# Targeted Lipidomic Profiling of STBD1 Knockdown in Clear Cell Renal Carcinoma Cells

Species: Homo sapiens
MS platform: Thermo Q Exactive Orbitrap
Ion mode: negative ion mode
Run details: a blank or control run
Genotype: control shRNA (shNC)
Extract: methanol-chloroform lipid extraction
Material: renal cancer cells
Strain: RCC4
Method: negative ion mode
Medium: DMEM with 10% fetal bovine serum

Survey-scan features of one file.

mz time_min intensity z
582.8816 20.57 1.1e5 -
826.8554 20.57 1.0e5 -
758.8670 20.57 8.0e4 2
1200.7867 20.57 7.8e4 -
787.8464 20.57 7.7e4 1
894.8431 20.57 7.4e4 -
922.8187 20.57 7.1e4 1
1030.8171 20.57 6.7e4 -
690.8792 20.57 6.7e4 -
852.8200 20.57 6.2e4 -
902.8300 20.57 4.9e4 -
1058.7924 20.57 4.4e4 1
889.8292 20.57 4.3e4 -
915.8006 20.57 3.7e4 1
823.8468 20.57 3.6e4 -
634.8895 20.57 3.3e4 -
966.8078 20.57 3.3e4 -
498.9143 20.57 3.2e4 -
795.8364 20.57 3.1e4 2
844.8035 20.57 2.9e4 -
776.8164 20.57 2.5e4 -
752.8211 20.57 2.2e4 -
755.8584 20.57 2.1e4 -
786.8434 20.59 7.1e4 -
1070.7659 20.59 7.0e4 -
829.8305 20.59 4.9e4 2
897.8184 20.59 4.4e4 -
856.7750 20.59 3.6e4 -
727.8485 20.59 3.5e4 -
1206.7381 20.59 3.3e4 -
999.8005 20.59 3.2e4 -
932.3133 20.59 3.2e4 -
1033.7970 20.59 2.9e4 -
721.8645 20.59 2.7e4 -
960.7875 20.59 2.4e4 -
732.8615 20.59 2.1e4 -
895.3445 20.59 1.9e4 -
837.8206 20.59 1.8e4 -
1002.7781 20.62 1.0e5 -
863.8250 20.62 5.0e4 -
1138.7520 20.62 4.9e4 -
924.7628 20.62 3.7e4 -
950.7654 20.62 3.1e4 -
860.7855 20.62 2.5e4 -
785.7822 20.62 1.3e4 -
390.8918 20.65 1.1e5 -
254.9169 20.65 1.0e5 -
882.7780 20.65 3.9e4 -
652.8135 20.65 3.3e4 -
600.8111 20.65 2.9e4 -
610.8292 20.65 2.8e4 -
668.7988 20.65 2.8e4 -
992.7516 20.65 2.6e4 -
1060.7377 20.65 2.1e4 -
628.8481 20.65 1.5e4 -
940.7455 20.67 3.9e4 -
804.7726 20.67 3.6e4 -
260.8737 20.67 3.5e4 -
746.8041 20.67 3.3e4 -
788.7878 20.67 3.1e4 -
872.7572 20.67 3.1e4 -
996.7615 20.67 2.5e4 -
516.8387 20.67 2.2e4 -
542.8413 20.67 2.1e4 -
764.8211 20.67 2.0e4 -
678.8166 20.67 2.0e4 -
464.8362 20.67 1.9e4 -
1086.7359 20.67 1.7e4 -
717.7955 20.67 1.7e4 -
956.7787 20.67 1.4e4 -
649.8077 20.67 1.3e4 -
238.8916 20.70 4.6e4 -
736.7863 20.70 3.2e4 -
328.8612 20.70 2.2e4 -
928.7741 20.70 2.1e4 -
396.8485 20.70 2.1e4 -
520.8506 20.70 1.8e4 -
380.8634 20.70 1.7e4 -
486.8183 20.70 1.3e4 -
340.9407 20.70 1.0e4 -
616.8469 20.73 2.1e4 -
448.8505 20.73 2.0e4 -
656.8271 20.73 1.8e4 -
666.8427 20.73 1.5e4 -
501.8631 20.73 1.2e4 -
384.8753 20.73 1.2e4 -
690.7804 20.73 1.0e4 -
810.7781 20.76 1.0e4 -
554.8055 20.78 1.1e4 -
548.8591 20.84 1.4e4 -
401.9262 20.84 1.3e4 -
692.8563 20.84 1.1e4 -
724.8042 21.72 1.0e4 -
312.2056 21.85 1.2e4 -
592.8380 22.16 1.1e4 -
662.8270 22.26 1.1e4 -
672.7999 22.32 1.1e4 -
734.8310 22.48 1.1e4 -
1365.9773 22.58 1.1e4 -
792.7934 22.59 1.1e4 -
628.8741 22.74 1.1e4 -
335.8913 22.83 1.1e4 -
588.8472 22.98 1.2e4 -
692.8558 23.04 1.2e4 -
427.8592 23.16 1.0e4 -
740.7881 23.23 1.0e4 -
668.8425 23.34 1.0e4 -
583.8851 23.41 1.0e4 -
248.9865 23.47 1.9e4 -
848.8150 23.49 1.1e4 -
740.7864 23.49 1.0e4 -
248.9864 23.61 1.9e4 -
792.8609 23.73 1.0e4 -
248.9866 23.77 2.4e4 -
642.8384 23.77 1.0e4 -
535.8244 23.79 1.0e4 1
770.7990 23.87 1.1e4 -
